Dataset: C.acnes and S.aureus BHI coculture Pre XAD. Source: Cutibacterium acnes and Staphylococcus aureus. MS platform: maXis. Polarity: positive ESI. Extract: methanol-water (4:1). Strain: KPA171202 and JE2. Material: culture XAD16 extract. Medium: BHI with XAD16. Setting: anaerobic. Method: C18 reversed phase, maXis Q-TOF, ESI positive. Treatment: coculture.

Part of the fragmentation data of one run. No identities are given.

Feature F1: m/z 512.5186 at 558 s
#MZ	relative abundance
256.2143	0.213
256.2740	1.000
257.2496	0.213
257.2865	0.191
274.2155	0.119
283.1847	0.154
283.2684	0.783
284.2769	0.185
284.3031	0.142
311.2861	0.123

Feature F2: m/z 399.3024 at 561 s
#MZ	relative abundance
125.0249	0.067
199.0757	0.064
206.1333	0.054
208.1338	0.058
291.1653	0.114
297.1957	0.059
335.1389	0.064
397.2236	0.060
397.2791	0.058
399.2989	1.000

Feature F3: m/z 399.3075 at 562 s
#MZ	relative abundance
120.0957	0.061
147.0534	0.056
161.1095	0.055
171.0545	0.053
291.1456	0.058
291.1956	0.103
336.2280	0.153
397.2570	0.100
397.2935	0.065
399.3025	1.000

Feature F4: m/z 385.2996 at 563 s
#MZ	relative abundance
151.1408	0.064
165.0455	0.062
181.1358	0.061
225.0566	0.071
253.1262	0.065
279.3087	0.065
296.2004	0.069
313.2218	0.070
338.3066	0.068
385.3030	1.000

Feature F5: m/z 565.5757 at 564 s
#MZ	relative abundance
281.2978	0.188
282.2795	1.000
282.3478	0.278
283.2860	0.197
299.3088	0.141
309.3232	0.160
310.3134	0.771
311.3056	0.187
327.3399	0.159
327.3711	0.105

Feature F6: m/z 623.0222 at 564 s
#MZ	relative abundance
393.9761	0.230
394.0385	0.084
413.9827	0.101
415.9815	0.110
455.9938	0.178
476.0046	0.191
477.9970	0.409
540.0158	1.000
541.0200	0.164
558.0266	0.391

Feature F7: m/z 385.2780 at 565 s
#MZ	relative abundance
124.1152	0.822
130.0654	0.644
133.0665	0.899
141.0569	1.000
171.0240	0.729
184.0875	0.687
213.1933	0.644
215.1430	0.882
257.0810	0.636
289.0933	0.687

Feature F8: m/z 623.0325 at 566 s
#MZ	relative abundance
331.9571	0.188
393.9717	0.286
413.9796	0.175
415.9768	0.153
455.9892	0.237
475.9973	0.258
477.9932	0.449
540.0088	1.000
558.0142	0.356
623.0316	0.721

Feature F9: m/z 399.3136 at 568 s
#MZ	relative abundance
147.0521	0.494
155.0749	0.591
180.1187	0.471
180.1367	0.449
291.1727	0.540
303.1728	0.437
336.1952	0.619
336.2297	0.517
336.2528	0.602
397.1634	1.000

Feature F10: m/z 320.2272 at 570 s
#MZ	relative abundance
95.1160	0.054
103.0560	0.078
103.0725	0.083
120.0504	0.221
120.0811	1.000
121.0800	0.067
121.1060	0.067
166.0533	0.074
166.0965	0.191
222.0874	0.053

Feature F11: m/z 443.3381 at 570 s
#MZ	relative abundance
114.1004	0.322
180.9989	0.303
188.1391	0.299
213.0717	0.671
214.0676	0.290
266.1345	1.000
278.2072	0.303
294.1240	0.405
310.1241	0.520
441.2561	0.500

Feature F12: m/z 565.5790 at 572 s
#MZ	relative abundance
282.2929	0.968
282.3368	0.403
283.2705	0.145
283.2978	0.210
309.3317	0.164
310.3233	1.000
310.3622	0.410
311.3141	0.178
311.3279	0.215
327.3532	0.194

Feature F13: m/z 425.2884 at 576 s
#MZ	relative abundance
133.0645	0.033
155.0683	0.029
213.0136	0.031
215.1355	0.029
223.0585	0.033
324.3254	0.144
325.3329	0.031
423.2014	0.029
423.2510	0.030
425.2879	1.000

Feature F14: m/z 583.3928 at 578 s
#MZ	relative abundance
117.0912	0.097
175.1330	0.129
237.1137	0.099
289.1931	0.107
317.1855	0.186
409.2738	0.138
421.2583	0.290
558.0169	0.325
581.4083	0.111
583.3955	1.000

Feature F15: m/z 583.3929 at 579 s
#MZ	relative abundance
117.0900	0.115
175.1310	0.134
233.1761	0.139
409.2693	0.105
421.2586	0.174
422.2577	0.105
427.2599	0.123
558.0203	0.210
581.4193	0.107
583.3945	1.000

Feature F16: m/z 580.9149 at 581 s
#MZ	relative abundance
117.0943	0.596
175.1326	0.827
233.1765	1.000
255.1549	0.448
371.2487	0.488
389.2558	0.838
409.2690	0.470
447.2925	0.686
505.3413	0.520
521.3968	0.541

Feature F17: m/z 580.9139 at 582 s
#MZ	relative abundance
117.0910	1.000
175.1369	0.659
186.1203	0.284
233.1773	0.461
331.2118	0.456
371.2449	0.284
389.2514	0.908
390.2510	0.323
447.2916	0.867
505.3314	0.730

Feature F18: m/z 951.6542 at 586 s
#MZ	relative abundance
115.0774	0.020
139.0754	0.012
157.1233	0.031
232.1266	0.017
244.1315	0.013
291.2224	0.014
341.2404	0.012
527.2120	0.013
949.3864	0.013
951.6559	1.000

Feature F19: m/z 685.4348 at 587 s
#MZ	relative abundance
195.1245	0.015
282.2809	0.012
409.2253	0.011
495.2776	0.011
496.2649	0.023
497.2806	0.014
607.4355	0.011
609.4241	0.011
683.4418	0.012
685.4445	1.000

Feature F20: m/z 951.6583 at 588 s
#MZ	relative abundance
151.0950	0.015
157.1241	0.029
158.1284	0.018
226.1672	0.015
318.1619	0.017
349.2508	0.017
402.2306	0.014
417.1664	0.015
947.4687	0.018
951.6558	1.000

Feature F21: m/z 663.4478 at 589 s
#MZ	relative abundance
439.2059	0.395
439.2570	0.196
495.2668	1.000
495.3146	0.445
495.3516	0.485
496.2695	0.340
551.2771	0.261
551.3327	0.594
551.3918	0.279
607.4021	0.399

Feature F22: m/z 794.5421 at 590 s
#MZ	relative abundance
132.1041	0.268
495.2707	0.683
496.2787	0.217
551.2670	0.196
551.3378	1.000
552.3371	0.260
607.3978	0.979
608.4019	0.396
663.4665	0.540
664.4788	0.354

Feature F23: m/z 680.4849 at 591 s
#MZ	relative abundance
439.1985	0.238
495.2606	1.000
496.2642	0.279
551.3224	0.870
552.3254	0.311
553.3278	0.065
607.3856	0.576
608.3884	0.189
663.4503	0.281
664.4517	0.146

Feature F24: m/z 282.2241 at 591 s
#MZ	relative abundance
121.0839	0.017
134.0962	0.295
135.1118	0.035
152.0587	0.020
152.1048	0.016
210.1284	0.049
211.1345	0.120
212.1388	0.032
238.1084	0.020
282.2230	1.000

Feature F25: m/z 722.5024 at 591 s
#MZ	relative abundance
439.1994	0.136
495.2615	0.647
496.2652	0.262
551.3240	0.756
552.3277	0.288
607.3856	0.569
608.3903	0.210
663.4482	0.290
664.4506	0.123
685.4302	1.000

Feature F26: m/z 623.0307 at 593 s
#MZ	relative abundance
393.9706	0.251
413.9755	0.140
415.9717	0.153
455.9873	0.208
475.9940	0.277
477.9891	0.408
540.0055	0.993
541.0094	0.131
558.0146	0.328
623.0335	1.000

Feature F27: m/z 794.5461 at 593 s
#MZ	relative abundance
132.1060	0.143
495.2669	0.723
496.2682	0.330
551.3300	1.000
552.3318	0.327
607.3909	0.963
608.3940	0.369
609.3961	0.105
663.4521	0.744
664.4545	0.332

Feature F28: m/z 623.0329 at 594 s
#MZ	relative abundance
393.9686	0.127
413.9764	0.109
415.9722	0.110
455.9868	0.124
475.9939	0.177
477.9888	0.281
540.0062	0.775
541.0063	0.074
558.0162	0.239
623.0330	1.000

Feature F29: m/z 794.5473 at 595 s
#MZ	relative abundance
132.1042	0.116
495.2679	0.581
496.2702	0.198
551.3292	0.896
552.3330	0.371
607.3921	1.000
608.3953	0.348
609.3958	0.133
663.4522	0.640
664.4545	0.296

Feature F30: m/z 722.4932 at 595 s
#MZ	relative abundance
439.2044	0.193
495.2664	0.922
496.2698	0.302
551.3295	1.000
552.3329	0.366
607.3923	0.708
608.3970	0.282
663.4540	0.356
664.4591	0.159
685.4378	0.930

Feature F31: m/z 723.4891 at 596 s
#MZ	relative abundance
439.2057	0.108
495.2673	0.606
496.2718	0.182
551.3302	0.596
552.3351	0.214
607.3925	0.464
608.3969	0.202
663.4545	0.234
685.4373	1.000
686.4401	0.268

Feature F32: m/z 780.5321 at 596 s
#MZ	relative abundance
118.0866	0.414
495.2644	0.758
496.2672	0.404
551.3251	1.000
552.3241	0.333
607.3834	0.876
607.4792	0.252
608.3932	0.268
663.3464	0.242
663.4513	0.267

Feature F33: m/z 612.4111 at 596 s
#MZ	relative abundance
117.0950	0.158
175.1327	0.165
233.1801	0.120
313.1996	0.080
371.2452	0.068
389.2591	0.142
447.2838	0.166
505.3393	0.074
563.3776	0.094
612.4113	1.000

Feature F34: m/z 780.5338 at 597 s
#MZ	relative abundance
495.2651	0.638
496.2719	0.232
551.3281	1.000
552.3304	0.293
553.3352	0.121
607.3900	0.817
608.3907	0.362
609.3952	0.121
663.4525	0.595
664.4545	0.271

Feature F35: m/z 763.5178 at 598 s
#MZ	relative abundance
98.0686	0.150
101.0715	1.000
102.0861	0.265
102.1251	0.119
104.0687	0.133
495.2775	0.130
495.3158	0.066
551.2924	0.104
551.3363	0.153
607.4034	0.073

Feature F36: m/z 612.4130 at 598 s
#MZ	relative abundance
117.0928	0.129
175.1310	0.346
186.1117	0.132
233.1778	0.157
308.1529	0.213
331.2126	0.154
389.2462	0.274
447.2906	0.234
505.3272	0.132
612.4108	1.000

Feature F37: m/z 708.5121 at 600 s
#MZ	relative abundance
439.2110	0.172
495.2679	1.000
496.2666	0.352
551.3300	0.667
552.3307	0.273
607.3891	0.637
608.4009	0.294
609.3970	0.083
663.4508	0.469
664.4590	0.200

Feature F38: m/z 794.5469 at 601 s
#MZ	relative abundance
132.1027	0.282
439.2061	0.136
495.2742	0.742
496.2712	0.230
551.3404	1.000
552.3323	0.329
607.4067	0.905
608.4152	0.390
663.4777	0.794
664.4801	0.357

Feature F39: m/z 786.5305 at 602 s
#MZ	relative abundance
122.0951	0.080
124.0865	1.000
125.0840	0.254
495.2640	0.239
496.2713	0.118
551.3297	0.303
552.3359	0.104
607.3906	0.259
608.3975	0.097
663.4539	0.150

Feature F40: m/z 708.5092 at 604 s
#MZ	relative abundance
244.1296	0.084
439.2009	0.231
495.2645	0.840
496.2672	0.266
551.3241	1.000
552.3288	0.262
607.3907	0.518
608.3945	0.347
663.4484	0.443
664.4524	0.259

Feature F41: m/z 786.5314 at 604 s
#MZ	relative abundance
124.0868	1.000
125.0828	0.232
495.2648	0.192
496.2668	0.061
497.2733	0.052
551.3268	0.266
552.3311	0.123
607.3885	0.187
608.3846	0.050
663.4526	0.108

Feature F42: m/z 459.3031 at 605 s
#MZ	relative abundance
109.0907	0.020
345.1031	0.023
457.2759	0.027
457.3466	0.600
459.3061	1.000

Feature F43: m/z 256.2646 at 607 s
#MZ	relative abundance
112.0757	0.262
125.0538	0.242
136.0733	0.262
155.0668	0.897
168.0950	0.292
176.1196	0.252
196.1110	0.252
210.1104	0.482
212.1227	1.000
213.1137	0.296

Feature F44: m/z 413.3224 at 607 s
#MZ	relative abundance
145.1027	0.028
153.1018	0.056
213.0760	0.031
223.1113	0.030
235.0181	0.030
241.1143	0.031
291.1944	0.034
310.3038	0.031
356.2121	0.034
413.3195	1.000

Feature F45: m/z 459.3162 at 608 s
#MZ	relative abundance
133.0337	0.084
159.1108	0.088
170.0558	0.101
171.0465	0.085
197.1331	0.084
245.1956	0.084
252.1074	0.086
312.1855	0.087
457.2993	0.272
457.3442	1.000

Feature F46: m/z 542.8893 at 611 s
#MZ	relative abundance
115.0756	0.596
157.1218	1.000
215.1637	0.347
233.1736	0.380
256.2660	0.642
264.1214	0.413
371.2397	0.694
429.2718	0.556
540.5369	0.439
541.3407	0.316

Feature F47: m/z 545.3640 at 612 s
#MZ	relative abundance
115.0751	0.024
157.1213	0.083
158.1251	0.024
183.0667	0.025
185.0771	0.029
215.1615	0.046
273.2045	0.024
295.1869	0.024
371.2393	0.054
545.3638	1.000

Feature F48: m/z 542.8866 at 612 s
#MZ	relative abundance
115.0718	0.149
157.1208	1.000
175.1293	0.159
215.1644	0.385
258.1343	0.172
295.1859	0.198
370.2550	0.236
371.2348	0.307
429.2787	0.265
527.3499	0.256

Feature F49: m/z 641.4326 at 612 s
#MZ	relative abundance
117.0901	0.153
233.1819	0.140
278.1348	0.092
280.1539	0.170
313.1949	0.181
389.2537	0.211
447.2870	0.221
505.3356	0.123
563.3715	0.164
641.4297	1.000

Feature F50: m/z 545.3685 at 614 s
#MZ	relative abundance
115.0759	1.000
157.1174	0.855
240.1252	0.529
273.2076	0.496
371.2293	0.567
371.2534	0.593
429.3018	0.447
487.3099	0.518
543.3582	0.911
543.4033	0.447

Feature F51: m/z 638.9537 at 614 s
#MZ	relative abundance
175.1317	1.000
233.1741	0.689
234.1434	0.360
278.1379	0.407
280.1546	0.958
298.1631	0.619
331.2083	0.705
389.2448	0.524
447.2873	0.917
505.3323	0.684

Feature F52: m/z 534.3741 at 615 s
#MZ	relative abundance
157.1237	0.675
236.1316	0.266
282.2782	0.820
347.1404	0.405
371.2408	0.247
403.2013	1.000
429.2825	0.292
459.2645	0.328
460.2690	0.193
515.3288	0.242

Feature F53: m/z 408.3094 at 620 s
#MZ	relative abundance
150.0887	0.181
164.1037	0.138
171.0113	0.127
178.1218	0.188
206.1190	0.102
206.1481	0.278
248.1605	0.251
250.1772	1.000
251.1819	0.127
266.1720	0.337

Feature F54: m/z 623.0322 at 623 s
#MZ	relative abundance
331.9530	0.114
393.9710	0.221
413.9757	0.146
415.9724	0.130
455.9883	0.193
475.9924	0.222
477.9888	0.340
540.0062	0.904
558.0178	0.313
623.0315	1.000

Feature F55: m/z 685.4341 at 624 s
#MZ	relative abundance
132.1042	0.031
133.0803	0.023
282.2899	0.015
359.0270	0.018
384.1485	0.015
429.0923	0.016
477.3234	0.023
553.3250	0.020
609.3966	0.015
685.4337	1.000

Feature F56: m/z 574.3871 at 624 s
#MZ	relative abundance
115.0749	0.133
157.1216	0.208
191.0997	0.051
215.1600	0.065
239.0506	0.048
241.0671	0.138
297.1295	0.056
465.2484	0.068
572.0312	0.114
574.3888	1.000

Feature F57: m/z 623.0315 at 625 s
#MZ	relative abundance
331.9536	0.126
393.9702	0.232
413.9762	0.136
455.9866	0.221
475.9933	0.239
477.9880	0.371
540.0055	1.000
541.0085	0.113
558.0150	0.364
623.0315	0.930

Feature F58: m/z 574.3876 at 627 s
#MZ	relative abundance
115.0746	0.013
157.1217	0.093
215.1656	0.022
241.0730	0.013
295.1837	0.012
371.2371	0.031
429.2784	0.020
553.3600	0.019
563.3871	0.013
574.3854	1.000

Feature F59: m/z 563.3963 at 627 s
#MZ	relative abundance
157.1230	1.000
215.1644	0.198
282.2797	0.664
299.3058	0.295
309.3260	0.207
310.3091	0.634
371.2358	0.238
429.2820	0.246
560.5152	0.403
561.3949	0.191

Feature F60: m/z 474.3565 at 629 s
#MZ	relative abundance
123.0461	0.036
137.1332	0.037
178.0620	0.046
180.1061	0.051
236.9735	0.038
362.2341	0.279
432.2066	0.063
471.3571	0.179
472.3665	0.085
474.3534	1.000

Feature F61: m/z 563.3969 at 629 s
#MZ	relative abundance
157.1225	0.240
281.2937	0.134
282.2811	0.482
299.3084	0.203
309.3254	0.178
310.3077	0.428
327.3367	0.135
371.2385	0.150
560.5192	1.000
561.5215	0.384

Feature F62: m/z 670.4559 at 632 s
#MZ	relative abundance
117.0910	0.291
233.1730	0.271
282.2795	0.235
299.3046	0.289
313.2021	0.190
447.3008	0.361
537.5356	0.280
538.5339	0.257
563.3761	0.301
670.4537	1.000

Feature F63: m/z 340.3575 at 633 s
#MZ	relative abundance
95.0821	0.038
102.0910	0.074
134.0945	0.142
180.1029	0.039
209.1292	0.040
228.2316	0.041
267.1979	0.084
294.1641	0.045
338.2823	0.801
340.3574	1.000

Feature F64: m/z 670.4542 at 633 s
#MZ	relative abundance
175.1340	0.457
233.1765	0.309
281.2957	0.263
282.2801	0.418
299.3068	0.599
389.2511	0.449
447.2945	0.457
505.3342	0.305
537.5355	0.459
670.4526	1.000

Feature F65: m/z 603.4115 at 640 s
#MZ	relative abundance
115.0801	0.245
117.0921	0.191
157.1229	1.000
215.1598	0.242
264.1363	0.204
313.1866	0.194
417.2527	0.245
429.2887	0.302
430.2950	0.214
601.4692	0.200

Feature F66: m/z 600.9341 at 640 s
#MZ	relative abundance
115.0788	0.175
157.1221	1.000
175.1345	0.137
206.1344	0.144
215.1609	0.169
273.2033	0.298
295.1887	0.223
353.2261	0.183
371.2381	0.219
545.3629	0.171

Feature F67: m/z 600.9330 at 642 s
#MZ	relative abundance
115.0804	0.249
157.1259	1.000
158.1369	0.229
175.1315	0.114
215.1472	0.199
215.1680	0.269
233.1477	0.110
233.1838	0.109
487.3001	0.168
505.3240	0.101

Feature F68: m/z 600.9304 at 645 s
#MZ	relative abundance
115.0763	0.208
157.1223	1.000
215.1638	0.400
233.1729	0.185
235.1590	0.107
295.1860	0.127
353.2265	0.112
371.2407	0.188
429.2807	0.225
487.3245	0.117

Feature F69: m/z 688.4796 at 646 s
#MZ	relative abundance
244.1336	0.076
262.1481	0.096
305.1747	0.082
308.1506	0.361
516.3260	0.251
576.3463	0.100
628.4509	0.314
685.4397	0.277
686.4384	0.172
688.4746	1.000

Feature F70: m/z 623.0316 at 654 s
#MZ	relative abundance
351.9599	0.130
393.9717	0.319
413.9775	0.205
415.9787	0.128
455.9896	0.192
475.9965	0.225
477.9926	0.396
540.0092	1.000
558.0192	0.345
623.0366	0.990

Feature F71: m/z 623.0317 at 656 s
#MZ	relative abundance
351.9589	0.123
393.9724	0.239
413.9790	0.161
415.9738	0.139
455.9880	0.218
475.9951	0.237
477.9900	0.415
540.0060	1.000
558.0146	0.357
623.0298	0.958

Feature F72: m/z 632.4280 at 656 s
#MZ	relative abundance
157.1233	0.307
158.1252	0.120
175.1347	0.066
177.1194	0.046
215.1686	0.076
371.2417	0.082
429.2771	0.139
629.5531	0.049
630.5546	0.061
632.4283	1.000

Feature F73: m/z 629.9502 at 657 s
#MZ	relative abundance
115.0760	0.305
157.1221	1.000
158.1266	0.178
170.0543	0.097
175.1361	0.122
215.1636	0.156
216.1649	0.127
371.2389	0.236
429.2778	0.298
545.3719	0.099

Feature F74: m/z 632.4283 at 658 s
#MZ	relative abundance
157.1238	0.138
158.1246	0.031
177.1228	0.043
215.1638	0.066
295.1868	0.023
371.2421	0.063
411.2727	0.025
429.2727	0.042
487.3293	0.041
632.4309	1.000

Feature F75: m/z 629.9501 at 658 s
#MZ	relative abundance
115.0768	0.147
157.1236	1.000
158.1271	0.132
215.1652	0.337
233.1725	0.116
273.2097	0.085
353.2324	0.138
371.2335	0.113
429.2840	0.094
487.3125	0.087

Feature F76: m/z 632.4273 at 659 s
#MZ	relative abundance
157.1215	0.080
158.1254	0.015
177.1192	0.020
206.1394	0.014
215.1656	0.033
371.2453	0.012
429.2838	0.024
487.3257	0.019
545.3716	0.014
632.4294	1.000

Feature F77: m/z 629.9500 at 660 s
#MZ	relative abundance
115.0750	0.302
157.1229	1.000
158.1233	0.163
215.1642	0.506
233.1758	0.199
273.2048	0.168
331.2471	0.104
353.2274	0.150
371.2433	0.140
429.2835	0.201

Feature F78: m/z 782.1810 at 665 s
#MZ	relative abundance
225.0632	0.191
287.0063	0.180
299.0597	0.176
301.0598	0.251
355.0696	0.205
356.0724	0.446
357.0650	0.499
358.0656	0.288
360.0244	0.232
782.1885	1.000

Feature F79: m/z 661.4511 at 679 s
#MZ	relative abundance
115.0765	0.008
157.1225	0.078
177.1209	0.013
206.1397	0.026
215.1648	0.035
371.2402	0.020
411.2693	0.009
429.2812	0.019
659.5031	0.028
661.4470	1.000

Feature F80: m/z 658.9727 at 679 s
#MZ	relative abundance
115.0754	0.176
117.0900	0.109
157.1231	1.000
206.1374	0.163
215.1644	0.349
233.1762	0.163
273.2067	0.163
371.2375	0.205
429.2836	0.202
487.3227	0.107

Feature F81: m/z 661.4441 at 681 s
#MZ	relative abundance
157.1213	0.087
177.1162	0.013
206.1360	0.020
215.1622	0.017
235.1606	0.012
353.2272	0.012
371.2355	0.012
429.2815	0.019
659.4983	0.028
661.4421	1.000

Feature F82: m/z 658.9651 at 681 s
#MZ	relative abundance
99.0793	0.165
117.0894	0.171
157.1207	1.000
206.1384	0.330
215.1620	0.351
233.1743	0.362
291.2181	0.177
353.2229	0.216
371.2373	0.222
429.2761	0.358

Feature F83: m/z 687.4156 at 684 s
#MZ	relative abundance
115.0844	0.066
166.1021	0.053
179.0686	0.066
275.1023	0.053
297.0798	0.063
305.2130	0.056
684.3787	0.063
685.4267	0.178
685.6199	0.065
687.4182	1.000

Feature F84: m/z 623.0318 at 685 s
#MZ	relative abundance
289.9438	0.111
393.9725	0.255
413.9781	0.139
415.9721	0.097
455.9878	0.218
475.9949	0.204
477.9894	0.391
540.0047	0.977
558.0161	0.334
623.0321	1.000

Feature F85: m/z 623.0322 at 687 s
#MZ	relative abundance
331.9510	0.165
393.9727	0.229
413.9733	0.198
415.9720	0.182
455.9868	0.214
475.9895	0.228
477.9891	0.479
540.0067	1.000
558.0197	0.416
623.0315	0.973

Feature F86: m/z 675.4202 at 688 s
#MZ	relative abundance
193.0905	0.052
227.1170	0.056
263.1227	0.055
367.1469	0.052
419.3100	0.052
432.1657	0.065
458.2613	0.050
474.3015	0.067
673.4336	0.053
675.4197	1.000

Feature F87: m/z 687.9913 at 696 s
#MZ	relative abundance
117.0919	0.242
157.1239	1.000
215.1595	0.295
273.2042	0.256
373.2643	0.133
429.2863	0.213
527.3575	0.224
661.4494	0.148
685.4280	0.313
686.4389	0.375

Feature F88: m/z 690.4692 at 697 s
#MZ	relative abundance
115.0737	0.086
157.1235	0.228
215.1630	0.091
235.1633	0.072
371.2417	0.099
372.2466	0.071
429.2801	0.118
487.3248	0.061
688.4922	0.072
690.4745	1.000

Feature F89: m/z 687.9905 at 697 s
#MZ	relative abundance
115.0768	0.189
117.0890	0.198
157.1234	1.000
206.1424	0.139
215.1628	0.463
216.1597	0.128
233.1749	0.148
331.2476	0.142
685.4305	0.499
686.4368	0.249

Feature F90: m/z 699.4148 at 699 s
#MZ	relative abundance
181.0807	0.041
199.0986	0.042
696.2883	0.055
699.4135	1.000

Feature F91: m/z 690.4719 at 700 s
#MZ	relative abundance
157.1217	0.144
177.1167	0.034
206.1400	0.063
215.1618	0.075
233.1782	0.019
264.1821	0.023
429.2749	0.028
487.3255	0.019
603.4207	0.017
690.4697	1.000

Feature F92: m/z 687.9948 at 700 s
#MZ	relative abundance
99.0811	0.133
157.1225	1.000
158.1222	0.123
175.1334	0.208
206.1378	0.177
215.1642	0.317
233.1731	0.319
371.2357	0.214
429.2832	0.344
685.4311	0.217

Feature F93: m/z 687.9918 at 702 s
#MZ	relative abundance
99.0813	0.166
117.0873	0.198
157.1211	1.000
158.1268	0.236
206.1411	0.175
215.1627	0.355
233.1735	0.290
273.2093	0.157
371.2453	0.206
685.4335	0.251

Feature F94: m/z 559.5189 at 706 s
#MZ	relative abundance
101.0668	0.064
116.0751	0.052
167.0719	0.056
217.0777	0.071
267.1175	0.056
281.1290	0.057
288.1051	0.053
395.0055	0.057
557.4406	0.648
559.5157	1.000

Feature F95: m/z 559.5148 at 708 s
#MZ	relative abundance
142.0569	0.054
151.0697	0.065
290.1394	0.092
307.1176	0.056
385.2214	0.055
480.4170	0.056
557.4384	0.774
559.5118	1.000

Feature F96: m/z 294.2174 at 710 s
#MZ	relative abundance
125.0743	0.257
137.0704	0.159
180.1003	0.112
193.1367	0.140
221.1638	0.281
247.1436	0.320
248.1457	0.152
249.1580	1.000
250.1625	0.217
294.2152	0.655

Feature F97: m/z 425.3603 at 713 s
#MZ	relative abundance
183.0275	0.063
217.0359	0.049
237.1178	0.068
298.1697	0.059
337.2130	0.054
425.3557	1.000

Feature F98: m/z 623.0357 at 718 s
#MZ	relative abundance
204.9735	0.169
331.9596	0.161
393.9649	0.255
455.9821	0.247
475.9935	0.299
477.9902	0.266
540.0051	1.000
558.0136	0.396
621.4087	0.155
623.0337	0.825

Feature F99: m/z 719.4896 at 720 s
#MZ	relative abundance
157.1232	0.304
175.1339	0.075
207.1385	0.065
233.1801	0.142
371.2420	0.065
487.3216	0.150
717.0245	0.081
717.2471	0.069
717.4196	0.093
719.4896	1.000

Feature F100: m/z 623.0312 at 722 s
#MZ	relative abundance
351.9616	0.181
393.9641	0.225
413.9824	0.135
415.9675	0.137
455.9861	0.297
477.9886	0.544
540.0080	1.000
558.0124	0.392
621.4167	0.141
623.0318	0.856
